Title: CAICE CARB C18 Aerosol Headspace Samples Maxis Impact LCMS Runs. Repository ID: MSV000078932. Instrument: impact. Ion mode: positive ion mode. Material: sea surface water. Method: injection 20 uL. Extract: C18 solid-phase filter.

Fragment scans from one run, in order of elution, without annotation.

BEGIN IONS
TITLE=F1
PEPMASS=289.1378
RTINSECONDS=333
113.1273 15
158.8599 17
190.0478 18
198.0922 13
203.1423 17
211.1442 16
220.0759 16
222.0814 16
228.0410 13
233.0824 20
234.0903 100
235.0951 26
235.1281 19
236.1721 16
245.0792 15
247.1039 60
248.1077 79
249.1156 37
272.1264 17
274.1285 17
280.2509 14
287.2505 13
END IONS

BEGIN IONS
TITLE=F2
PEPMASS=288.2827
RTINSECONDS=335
107.1465 20
112.0891 19
145.1029 16
148.0667 16
148.0957 13
166.1271 15
167.0820 14
208.0838 15
209.1379 16
233.0844 14
234.0836 27
234.1199 15
235.1011 26
243.1447 16
245.0959 15
246.0942 16
248.0780 18
248.1090 100
249.1095 14
263.1236 15
274.1378 16
286.1170 19
END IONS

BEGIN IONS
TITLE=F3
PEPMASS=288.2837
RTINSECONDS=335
102.0882 19
106.0870 22
130.0884 18
131.0678 23
178.1185 20
193.1250 24
196.0905 20
199.0983 23
205.0656 18
209.0803 19
222.0924 19
233.0832 20
234.0937 42
235.0978 32
235.1250 24
236.2362 20
247.0968 33
248.1077 100
249.1082 23
263.1397 21
270.2784 25
273.1622 19
END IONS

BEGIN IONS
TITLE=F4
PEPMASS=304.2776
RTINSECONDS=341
101.0801 6
104.0669 6
113.0565 7
113.0786 7
118.0880 12
123.8529 7
124.0920 5
131.0657 8
150.9383 6
168.8139 5
175.0148 19
195.0951 7
202.2196 6
204.1780 7
205.1228 6
205.1826 6
231.0870 6
256.2025 8
256.2634 100
257.2719 22
259.0912 6
286.2739 24
END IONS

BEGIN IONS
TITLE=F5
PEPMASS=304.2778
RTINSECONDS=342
95.1088 8
100.0749 8
118.0844 16
120.0362 10
120.9902 8
122.0826 9
128.9523 9
133.0744 10
164.9399 9
169.0774 8
175.0151 16
176.0624 9
204.1789 8
216.9980 8
224.2431 8
234.0894 9
242.2502 9
256.2647 100
257.2754 18
285.1490 10
286.2781 9
289.1455 8
END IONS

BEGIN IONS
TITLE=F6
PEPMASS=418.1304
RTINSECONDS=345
107.0827 7
175.0374 6
178.8145 7
180.1361 7
184.8932 7
201.1257 7
210.1196 7
231.2230 6
256.9599 7
276.0587 7
283.0909 6
300.0850 10
360.8637 6
372.9071 6
373.1194 100
374.1228 50
375.1335 19
376.1339 8
376.2593 6
400.8012 8
401.1148 50
402.1231 27
END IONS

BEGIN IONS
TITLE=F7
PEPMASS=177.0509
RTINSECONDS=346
92.9625 8
93.0354 9
98.9798 8
99.9834 5
116.9817 6
121.0266 16
122.0316 9
131.0907 9
132.0670 9
140.1208 5
144.0890 6
149.0239 100
150.0258 13
159.0856 5
END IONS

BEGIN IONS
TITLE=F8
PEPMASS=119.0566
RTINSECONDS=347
50.9522 9
92.0464 10
92.0674 8
119.0593 100
END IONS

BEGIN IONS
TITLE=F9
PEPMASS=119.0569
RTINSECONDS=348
63.1789 7
68.4587 13
77.6045 12
84.5800 13
92.0475 7
101.3141 7
110.2085 5
119.0608 100
END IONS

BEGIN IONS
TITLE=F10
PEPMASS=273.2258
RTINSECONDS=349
110.9572 34
123.1213 56
124.9841 39
132.0681 41
132.0887 38
135.1147 47
145.0739 100
146.0809 39
150.9285 57
151.0947 50
152.1402 42
191.8891 45
195.0922 43
201.1435 40
208.1468 61
226.9133 40
229.1294 57
229.1625 42
236.2027 45
247.0956 40
254.2137 42
271.2136 45
END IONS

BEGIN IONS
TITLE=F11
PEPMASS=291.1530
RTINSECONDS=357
76.9680 17
107.0620 21
121.0229 16
149.0578 18
175.0873 18
190.8819 16
204.0586 18
210.0993 15
221.0895 20
222.0896 19
233.1014 15
234.0853 31
234.7681 19
235.0995 17
246.1124 17
247.1035 65
247.1452 17
248.1078 100
249.1081 26
282.0645 17
289.1542 16
289.2838 19
END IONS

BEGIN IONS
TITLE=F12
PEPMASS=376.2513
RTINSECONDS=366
92.0635 9
125.0663 9
126.0523 9
168.1710 10
200.1237 11
208.1455 29
209.1315 36
210.1258 12
218.1319 28
219.1155 13
257.9846 12
261.1531 9
274.2018 11
275.1767 24
281.1837 11
292.2039 50
293.1877 39
294.1926 11
302.1918 100
303.1893 20
314.2930 9
358.2527 20
END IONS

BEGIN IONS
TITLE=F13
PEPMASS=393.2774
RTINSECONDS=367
125.0713 1
209.1292 4
210.1291 1
218.1316 2
275.1766 3
292.2032 9
293.1896 8
294.1894 1
302.1880 11
303.1900 3
358.2516 2
376.2609 100
377.2642 26
378.2662 4
END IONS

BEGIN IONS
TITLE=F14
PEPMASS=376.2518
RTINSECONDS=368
123.0771 17
125.0707 15
159.0955 15
199.9071 13
208.1484 19
209.1302 65
210.1263 15
214.9580 16
218.1318 27
232.0764 13
259.7378 14
269.1930 15
275.1714 33
276.1774 34
289.8355 13
292.2006 91
292.2425 13
293.1847 39
302.1872 100
303.1942 46
373.0952 16
374.2946 13
END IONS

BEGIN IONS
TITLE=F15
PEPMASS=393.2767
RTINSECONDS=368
209.1293 4
218.1282 2
275.1781 4
292.2031 10
293.1880 6
294.1930 1
302.1868 15
303.1867 3
358.2511 3
376.2611 100
377.2626 26
378.2655 5
379.2590 1
END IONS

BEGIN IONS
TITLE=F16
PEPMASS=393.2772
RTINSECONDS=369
111.0765 3
126.0582 3
184.8855 3
206.9436 3
209.1306 10
210.1310 5
218.1683 3
274.1951 3
275.1811 5
284.2763 3
292.2015 14
293.1869 8
294.1920 8
302.1849 14
303.1891 3
304.1900 3
359.2551 4
369.0464 3
374.2023 3
376.2599 100
377.2600 33
378.2643 4
END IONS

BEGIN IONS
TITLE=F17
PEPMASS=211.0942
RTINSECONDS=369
80.9437 42
98.9777 38
115.9022 40
116.0500 42
133.0973 21
141.0497 36
144.0627 36
156.8885 44
167.0654 77
170.0717 41
173.9053 25
180.0772 29
183.0784 68
184.0869 37
185.0756 43
193.1471 28
194.0668 100
196.0840 52
END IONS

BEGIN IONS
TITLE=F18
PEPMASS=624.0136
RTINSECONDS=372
269.0009 2
311.0055 2
331.9558 3
351.9635 3
352.9525 2
354.9699 2
373.9697 4
393.9760 2
413.9758 3
414.9738 2
415.9735 4
433.9934 2
475.9907 2
477.9862 5
478.9883 2
496.0083 2
540.0086 21
541.0117 3
558.0162 6
559.0343 2
622.0303 100
622.1910 2
END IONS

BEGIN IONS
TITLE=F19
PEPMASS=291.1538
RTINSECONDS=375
97.9259 21
108.0830 15
138.1409 20
144.0196 20
154.1283 15
159.0225 17
160.0349 21
168.0754 15
187.1065 16
190.9918 16
191.2282 14
194.7782 16
215.1066 14
223.0971 21
234.1044 16
235.0909 39
246.0908 17
247.1006 77
248.1064 100
249.1031 15
250.0988 19
289.1621 15
END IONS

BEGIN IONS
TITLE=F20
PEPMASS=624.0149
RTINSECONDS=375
216.1608 2
247.9399 2
269.9360 2
287.9498 3
290.9295 2
291.9419 2
334.9248 2
351.9541 3
391.9718 3
393.9743 2
413.9753 2
455.9892 4
457.9889 2
475.9958 5
477.9888 7
538.0202 2
540.0028 17
541.0101 4
542.0024 4
558.0175 10
621.7853 2
622.0286 100
END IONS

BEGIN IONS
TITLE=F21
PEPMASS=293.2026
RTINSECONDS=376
125.8502 9
128.9500 14
168.8550 13
171.0898 10
187.0414 10
221.1272 12
222.0982 13
222.1248 10
235.0987 20
237.1018 10
245.1081 10
246.1043 12
247.1007 17
248.1076 54
248.1491 10
249.1099 15
256.9666 9
264.1566 11
266.1545 9
274.1621 15
291.0759 10
291.1620 100
END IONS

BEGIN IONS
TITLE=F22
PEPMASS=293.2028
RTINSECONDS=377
101.8975 10
123.1170 6
131.9459 6
132.0601 6
146.0771 8
158.0715 8
196.0851 9
215.1508 6
221.0742 6
231.0811 6
232.1949 6
246.0994 6
247.1013 12
248.1060 26
250.1213 6
258.9791 7
260.1068 6
263.1237 8
274.1254 6
275.2369 7
276.1317 6
291.1609 100
END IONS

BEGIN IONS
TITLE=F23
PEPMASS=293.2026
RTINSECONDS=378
108.1038 11
135.0453 11
139.0728 12
168.0627 24
178.9620 12
187.1258 14
205.0713 11
210.1196 13
221.0869 25
231.0991 17
235.0933 19
237.1050 11
247.1022 23
247.1329 13
248.1069 85
248.1430 11
249.1142 13
253.1019 11
263.1298 15
264.1600 20
274.1267 24
291.1614 100
END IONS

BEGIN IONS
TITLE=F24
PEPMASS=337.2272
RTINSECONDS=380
57.9412 88
104.9974 75
121.0996 91
127.0382 75
132.0760 81
145.0884 95
170.8610 68
184.8909 82
185.0965 93
185.8873 86
186.9925 67
188.0054 95
211.0517 88
214.9464 86
215.0893 75
218.8915 74
227.0360 79
252.9500 95
256.9539 100
274.9701 96
319.2195 74
320.2293 79
END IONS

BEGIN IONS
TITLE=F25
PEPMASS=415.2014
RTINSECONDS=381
107.0845 10
117.0698 9
119.0846 100
120.0906 11
121.1017 13
122.0709 10
133.0605 11
135.0811 29
136.0872 13
142.0741 9
144.9280 10
250.9299 10
282.2149 10
292.1388 10
297.2148 10
304.1455 9
336.8441 11
337.8850 10
344.9839 11
356.8931 10
383.2889 9
413.3224 12
END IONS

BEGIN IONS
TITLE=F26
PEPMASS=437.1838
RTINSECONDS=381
56.0584 46
73.0024 63
107.0847 47
119.0868 100
128.9545 51
129.9909 45
136.0848 58
189.9737 57
208.9538 56
212.8785 47
220.9652 49
224.1358 45
224.9317 45
241.0035 64
262.8235 57
271.9048 45
272.9387 58
275.8737 60
292.8292 51
300.2187 48
303.1164 79
338.1117 49
END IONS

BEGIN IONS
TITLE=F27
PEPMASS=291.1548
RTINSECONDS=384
141.0993 7
141.9130 7
149.0555 9
159.0780 7
169.0644 8
187.0768 7
190.9865 7
197.0859 7
222.0845 7
234.0833 7
235.1013 11
243.1446 10
243.7682 7
246.1024 7
247.0995 9
248.1081 100
249.1197 15
250.1257 13
263.1323 9
273.0767 9
274.1328 12
275.1381 9
END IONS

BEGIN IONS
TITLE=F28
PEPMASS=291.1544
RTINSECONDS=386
58.0018 22
98.9718 24
128.0573 21
131.0542 26
146.1684 20
154.0840 32
156.1074 25
158.9627 28
159.0856 29
178.9183 26
184.9802 24
202.0667 33
222.0964 23
235.1010 41
236.1021 27
246.1086 36
247.0984 45
248.1066 100
249.1128 25
254.1787 25
274.1318 43
275.1445 27
END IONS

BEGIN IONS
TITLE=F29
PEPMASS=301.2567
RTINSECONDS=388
91.0474 21
92.0520 21
119.0512 18
132.0680 37
132.0852 39
145.0765 21
146.0746 23
159.0981 18
159.1232 24
179.1072 22
180.9803 22
182.9815 20
183.1190 19
198.9993 62
200.9920 73
208.9880 43
212.2383 100
219.1829 19
223.1991 20
241.0403 25
282.1115 24
298.6737 25
END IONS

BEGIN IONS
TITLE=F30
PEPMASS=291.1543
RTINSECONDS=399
68.0726 21
104.9907 27
120.0690 22
127.9135 22
155.0880 20
167.9160 20
171.9651 22
172.9497 19
197.0945 19
221.0832 20
223.1221 22
233.0867 20
235.0997 30
236.1234 23
245.0961 26
246.1026 21
247.1007 47
248.0030 21
248.1054 100
249.1032 38
276.1384 20
288.2470 20
END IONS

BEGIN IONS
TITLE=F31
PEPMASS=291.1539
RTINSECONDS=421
107.0108 22
137.0611 18
182.0737 19
187.0852 18
193.1204 20
209.0979 24
209.1209 20
220.0938 21
221.0951 20
221.1158 20
223.1222 18
233.1930 20
235.0954 19
236.1021 19
246.1005 20
248.1064 100
249.1134 20
257.1616 18
259.1777 25
274.1692 20
282.9241 19
289.1418 26
END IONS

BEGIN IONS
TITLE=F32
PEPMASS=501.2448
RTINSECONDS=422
104.9921 52
128.9570 64
172.9759 52
184.8862 64
185.1509 56
186.9942 47
189.7795 54
200.8617 53
201.0911 100
223.0709 95
268.9972 85
270.9061 42
270.9846 49
298.9697 52
310.9989 54
323.9279 48
325.1450 42
337.9733 53
338.9867 44
339.1405 59
441.2379 57
498.2402 52
END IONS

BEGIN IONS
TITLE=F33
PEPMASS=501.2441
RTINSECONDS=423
104.9922 63
125.0931 31
172.9705 29
173.0098 39
184.8872 30
186.9964 100
199.1882 27
206.9553 37
223.0674 33
258.9535 25
268.9982 37
269.1838 37
313.2049 24
322.8969 28
323.1542 25
331.1172 31
370.1133 30
381.1511 24
423.8765 24
438.9391 24
485.2142 31
493.7271 25
END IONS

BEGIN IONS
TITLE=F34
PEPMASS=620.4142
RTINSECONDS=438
103.9878 23
104.9920 18
125.9945 25
161.0203 17
167.9984 19
186.9627 18
266.9373 19
266.9763 20
284.8538 18
286.9351 20
287.9427 21
289.9444 21
291.9337 20
292.9248 24
331.9561 24
349.9738 19
395.9848 21
411.9898 18
475.9913 33
477.9798 100
540.0035 96
558.0299 39
END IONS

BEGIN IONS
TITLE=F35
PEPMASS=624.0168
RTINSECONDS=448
123.9968 2
125.9985 3
135.0108 3
182.9791 3
188.0029 2
228.9741 4
269.9348 3
290.9357 3
291.9422 4
292.9590 3
351.9519 3
389.9403 3
393.9722 4
395.9807 2
413.9807 4
416.9859 4
475.9899 6
477.9930 8
486.1128 3
540.0125 14
558.0101 3
622.0308 100
END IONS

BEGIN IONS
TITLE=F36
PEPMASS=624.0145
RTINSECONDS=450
159.0030 3
228.9859 4
229.9732 2
254.9817 3
270.9311 3
289.9489 3
329.9640 4
342.8677 3
393.9688 3
413.9772 7
415.9731 3
475.9913 4
478.0020 5
493.9836 4
496.0099 3
517.5773 2
540.0023 11
558.0107 5
558.0271 3
621.3258 3
621.8166 3
622.0300 100
END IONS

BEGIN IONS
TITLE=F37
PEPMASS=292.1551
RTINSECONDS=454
98.9758 18
142.0742 18
178.9183 26
185.0939 21
194.0325 19
194.0686 16
209.1206 19
211.0951 14
233.1077 15
233.1897 15
235.0970 28
236.1109 19
246.1118 22
247.0999 30
248.1082 100
248.1625 14
249.1066 43
261.1210 12
274.1406 18
275.1345 33
276.1613 17
290.1676 12
END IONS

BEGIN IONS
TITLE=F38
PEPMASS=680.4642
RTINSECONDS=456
104.9933 16
128.9522 14
146.0412 15
186.9951 29
228.9801 16
228.9993 16
268.9980 27
322.9758 14
357.8863 14
381.2951 15
439.2074 26
495.2669 53
496.2669 57
551.3357 90
552.3345 27
555.8925 17
574.9048 16
607.3962 100
608.3841 61
609.4164 34
663.4509 23
664.4455 28
END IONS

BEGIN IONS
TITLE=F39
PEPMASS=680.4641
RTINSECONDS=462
119.0729 18
176.0703 15
177.1194 17
186.9946 32
228.9815 23
254.9867 27
268.9983 20
383.1391 24
439.2001 19
450.0317 14
451.0869 14
454.0906 16
495.2610 77
496.2683 15
551.3313 80
552.3273 22
553.3485 18
597.7651 15
607.3917 100
608.3769 18
663.4530 52
664.4405 34
END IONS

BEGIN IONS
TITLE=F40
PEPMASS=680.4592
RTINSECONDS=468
172.9783 20
177.1131 17
242.0173 17
246.9986 30
266.8838 24
268.9976 32
348.8932 17
362.8309 16
384.1344 21
405.7412 18
439.1974 49
495.2679 100
496.2713 43
551.3232 71
552.3302 51
553.3297 20
600.2816 16
607.3943 79
608.3882 43
663.4446 45
664.4512 37
665.4642 29
END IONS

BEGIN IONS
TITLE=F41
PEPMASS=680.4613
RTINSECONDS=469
144.9304 13
232.1069 13
244.9572 13
248.9965 12
269.0009 30
307.1355 14
384.1499 13
433.9301 13
495.2615 100
496.2702 27
536.8903 14
542.0401 13
551.3268 62
552.3541 47
553.3300 16
560.3593 13
565.6060 13
607.3926 79
608.3884 19
609.3876 21
663.4513 33
664.4598 17
END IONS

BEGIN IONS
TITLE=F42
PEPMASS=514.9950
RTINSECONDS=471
104.9904 23
119.8863 16
120.9971 18
128.9506 18
145.0674 16
172.9788 15
184.8911 35
184.9781 12
186.8925 11
186.9961 100
188.9534 14
201.0566 13
254.9790 11
266.9704 14
269.0001 51
292.9698 11
303.1624 14
317.0710 14
372.8853 12
372.9125 18
395.8416 13
412.9318 12
END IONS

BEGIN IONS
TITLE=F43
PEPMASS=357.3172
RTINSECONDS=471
71.9681 73
109.1238 58
111.0433 95
119.0559 89
131.0614 71
132.0742 100
145.0769 80
163.0768 71
214.9005 73
256.9197 75
256.9601 65
257.0249 53
259.9662 100
274.9737 69
295.8974 64
299.8959 84
320.1698 51
322.2512 62
324.3350 73
340.2736 62
355.1870 65
END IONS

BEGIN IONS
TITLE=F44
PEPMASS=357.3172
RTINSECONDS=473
97.0741 58
98.9741 37
106.9904 41
116.0739 41
129.0543 100
148.0307 47
154.9397 42
155.1230 54
162.0443 51
169.0830 55
212.0878 45
225.0246 44
235.8855 37
236.0627 42
274.9637 37
277.0913 42
281.2712 39
295.8152 40
301.1299 42
318.1554 43
322.2368 37
340.2588 41
END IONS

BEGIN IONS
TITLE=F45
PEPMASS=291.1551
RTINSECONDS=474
122.9760 38
128.9549 31
146.0750 33
156.8839 49
165.0885 39
173.1069 32
181.8164 48
213.1461 44
220.0882 36
221.0835 39
227.0186 47
234.0930 32
235.1195 36
246.1034 33
247.0889 37
247.1162 34
248.1074 100
248.2007 39
262.1188 41
263.1210 73
271.0897 35
274.1267 46
END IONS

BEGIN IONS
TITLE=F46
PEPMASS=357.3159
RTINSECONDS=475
98.9739 84
121.9701 89
131.0611 96
145.0695 87
150.0284 84
159.1485 89
163.1547 98
169.1060 80
178.0259 82
188.2239 75
224.0112 80
243.1790 91
249.0030 84
251.7153 69
256.9606 93
268.2874 75
270.0721 78
273.1527 76
274.9732 100
276.2243 76
294.9398 93
339.3419 82
END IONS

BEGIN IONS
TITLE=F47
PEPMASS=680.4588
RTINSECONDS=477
104.9879 26
186.9995 34
268.9974 38
284.9546 12
306.8775 12
315.0126 13
343.2130 12
383.1410 17
395.9353 12
422.9390 13
439.2046 21
495.2666 100
496.2785 19
496.3330 19
551.3266 86
552.3372 14
553.3411 20
583.1099 12
607.3885 76
608.3995 38
663.4490 53
664.4573 37
END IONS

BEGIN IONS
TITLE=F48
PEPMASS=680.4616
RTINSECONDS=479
186.9972 24
224.8691 16
268.9923 21
325.8517 16
343.1441 15
344.9791 14
349.8994 14
352.0638 15
439.2054 41
495.2685 100
496.2739 44
551.3271 78
551.3860 19
552.3420 35
553.3400 18
607.3854 67
608.3933 46
608.5027 18
637.3287 14
663.4475 34
664.4608 30
665.4714 16
END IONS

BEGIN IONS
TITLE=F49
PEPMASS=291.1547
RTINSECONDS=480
128.9571 76
135.0848 33
147.0355 58
150.9409 38
159.0884 38
165.0859 35
172.9472 50
176.1155 51
193.0038 33
209.1239 44
221.0893 34
222.1047 34
223.0808 44
234.0920 41
235.1041 35
247.0923 37
248.1042 100
248.1442 43
249.1115 52
263.1407 49
274.1400 84
275.1505 39
END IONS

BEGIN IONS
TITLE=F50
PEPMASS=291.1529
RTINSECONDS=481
61.0879 26
107.0563 35
195.0816 31
207.2133 32
220.1031 33
221.0807 51
221.1191 26
222.0930 46
227.9305 27
229.1932 33
232.0863 30
235.0993 71
236.1177 49
246.0969 40
247.1066 30
248.1089 100
248.1574 29
249.1132 54
274.1317 45
275.1407 43
289.1768 28
289.2173 45
END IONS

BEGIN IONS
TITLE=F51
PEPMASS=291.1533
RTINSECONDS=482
158.9705 10
187.1071 18
192.1125 26
198.1318 12
208.1444 24
208.2075 10
209.0894 11
210.2674 12
221.0863 24
222.0857 15
234.0929 12
239.2753 11
245.1087 13
246.1021 19
247.0982 14
248.1052 100
248.7648 13
249.1164 19
263.1238 12
264.1573 19
271.2107 16
274.1341 11
END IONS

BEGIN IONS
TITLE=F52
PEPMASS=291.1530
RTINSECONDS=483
121.0955 28
129.9844 37
148.0282 22
160.9751 24
189.0598 37
218.9861 27
221.1159 31
229.1628 18
235.0950 44
236.0961 27
247.0968 39
248.1072 100
252.1037 20
256.9640 17
261.1087 23
262.1025 30
274.1448 75
289.1473 42
END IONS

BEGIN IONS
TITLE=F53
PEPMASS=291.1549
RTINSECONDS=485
108.9701 24
128.9459 35
129.0564 32
151.1586 28
156.0954 26
158.0993 37
211.8244 45
221.1280 24
223.9937 34
232.0924 22
235.0998 38
236.0994 30
247.1025 33
248.1046 100
249.1116 55
250.1627 29
253.9164 35
263.1340 27
267.0614 24
273.1630 33
274.1328 57
END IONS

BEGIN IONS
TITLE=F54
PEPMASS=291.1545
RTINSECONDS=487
71.0129 21
144.0558 32
160.0858 31
162.1302 24
171.1319 28
178.9267 28
194.0717 21
207.0757 22
209.0980 34
216.1469 35
222.0840 32
235.1015 42
236.0931 25
236.1175 32
246.1040 22
247.0950 69
248.1095 100
249.1018 30
249.1270 28
251.1290 24
274.1431 42
275.1378 28
END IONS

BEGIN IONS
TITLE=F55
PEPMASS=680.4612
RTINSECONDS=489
104.9933 11
187.0031 11
266.8889 12
269.0000 21
348.8813 14
439.2057 36
440.2051 18
483.7092 11
495.2631 53
496.2682 32
551.0724 16
551.3289 54
552.3296 37
553.3330 15
564.3310 12
607.3907 100
608.4039 25
609.3928 12
663.4567 51
664.4540 34
665.4628 31
672.8419 11
END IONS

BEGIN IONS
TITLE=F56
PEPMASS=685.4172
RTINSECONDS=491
171.1446 59
186.9914 86
262.9889 63
266.8951 63
269.0066 99
320.0908 59
326.0167 67
343.2191 63
345.1579 71
359.1699 63
386.3593 63
404.2726 66
418.9249 63
425.8808 67
453.2693 59
492.5657 60
496.2666 90
497.2680 71
498.3109 66
553.3337 97
610.4193 84
665.4577 100
END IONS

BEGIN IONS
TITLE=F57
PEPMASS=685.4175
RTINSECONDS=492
186.9681 54
186.9959 51
227.2189 79
229.0149 51
248.9683 56
308.8770 74
316.9533 55
320.0942 59
320.9415 57
329.0215 54
344.9823 59
353.9453 56
440.2522 51
475.1308 55
496.2575 52
503.3170 56
531.9117 51
552.3329 55
557.8438 57
604.0047 52
609.4036 100
665.4457 76
END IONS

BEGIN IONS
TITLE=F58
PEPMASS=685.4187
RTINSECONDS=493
104.9960 72
172.9211 71
184.9015 79
186.9971 100
219.1304 68
268.9882 75
292.9593 74
304.9792 81
328.0958 68
348.9853 68
367.0330 84
373.9840 87
413.8897 69
432.2123 76
440.2057 75
446.9290 72
466.9790 69
494.0018 68
552.3190 72
552.3499 69
553.3382 79
609.4030 94
END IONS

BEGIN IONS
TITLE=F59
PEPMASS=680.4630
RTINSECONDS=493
73.0603 13
172.9891 14
186.9978 13
266.8987 23
269.0011 40
331.8779 13
338.1783 13
439.2043 25
440.2112 17
495.2703 91
496.2656 72
497.2668 18
551.3274 100
552.3322 47
580.8757 15
607.3926 67
608.3865 85
608.4695 18
609.4125 23
663.4509 84
664.4476 51
677.4431 13
END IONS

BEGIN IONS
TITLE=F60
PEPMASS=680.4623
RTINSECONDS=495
161.0131 11
186.9969 24
188.0016 12
228.9825 12
253.9861 11
268.9962 17
330.9731 12
355.9332 11
439.2055 36
440.2122 14
483.9808 11
495.2636 80
496.2742 25
497.2960 14
551.3309 100
552.3382 26
553.3416 12
607.3906 85
608.3878 52
609.4020 24
663.4523 88
664.4562 28
END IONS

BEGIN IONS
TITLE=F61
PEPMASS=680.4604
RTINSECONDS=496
119.0579 11
144.0748 11
186.9925 18
285.0184 9
288.9869 10
350.9976 10
439.2093 32
440.2123 11
441.2002 10
495.2636 80
495.3368 10
496.2632 38
515.1371 10
551.3277 100
552.3281 29
553.3252 11
607.3904 66
608.3994 30
609.4040 18
663.4509 58
664.4481 29
677.3466 14
END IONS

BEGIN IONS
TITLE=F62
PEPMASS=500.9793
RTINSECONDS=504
74.9282 10
104.9921 42
133.0698 15
135.1169 15
149.0968 11
172.9779 13
186.9939 100
225.8929 14
230.9661 11
237.0010 10
246.2616 11
254.9819 14
268.9965 24
273.0998 11
285.0081 10
292.9689 17
328.0015 15
338.9644 11
399.0119 11
400.8492 11
454.3874 13
499.0611 14
END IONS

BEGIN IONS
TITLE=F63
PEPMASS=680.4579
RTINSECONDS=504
104.9927 20
186.9988 14
266.9033 13
268.9958 41
269.0341 11
304.9682 11
369.9830 11
439.2030 33
440.2051 19
490.8589 11
495.2630 100
496.2704 37
497.2634 17
551.3315 88
552.3311 49
553.3375 21
607.3862 88
608.3864 54
608.5338 11
663.4539 73
664.4570 40
665.4703 17
END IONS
